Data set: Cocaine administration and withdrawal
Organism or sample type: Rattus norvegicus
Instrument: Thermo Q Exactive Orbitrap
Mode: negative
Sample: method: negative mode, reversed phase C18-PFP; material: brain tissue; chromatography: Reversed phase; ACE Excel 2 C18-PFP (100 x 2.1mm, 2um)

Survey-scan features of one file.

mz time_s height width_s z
368.4 350 1.2e4 3 -
371.0 350 1.1e4 4 -
846.2 350 9.1e3 6 -
870.3 350 8.7e3 3 -
507.5 350 8.6e3 6 -
309.2 350 8.5e3 2 -
743.7 350 8.2e3 5 -
476.5 350 7.0e3 4 -
664.3 350 6.9e3 3 -
999.4 350 6.0e3 5 -
361.4 350 5.9e3 2 -
610.7 350 5.7e3 4 -
958.5 350 5.4e3 6 -
273.2 350 3.4e4 2 -
675.7 350 2.4e4 4 1
631.1 350 2.4e4 2 -
888.0 350 2.2e4 5 -
91.0 350 2.1e4 6 -
227.2 350 1.9e4 12 -
662.6 350 1.8e4 3 -
849.2 350 1.5e4 4 -
891.0 350 1.5e4 4 1
384.2 350 1.4e4 4 -
583.3 350 1.3e4 3 -
568.0 350 1.3e4 2 -
776.6 350 1.3e4 4 -
326.6 350 1.2e4 3 -
353.1 350 1.1e4 6 -
689.6 350 1.0e4 3 -
668.4 350 1.0e4 6 -
380.4 350 8.5e3 4 -
556.3 350 8.1e3 3 -
443.4 350 8.0e3 6 -
354.1 350 5.7e3 4 -
381.5 350 5.7e3 3 -
819.6 351 2.6e4 11 -
327.2 351 2.4e4 2 -
570.0 351 1.8e4 2 -
115.0 351 1.7e4 12 -
899.0 351 1.5e4 5 -
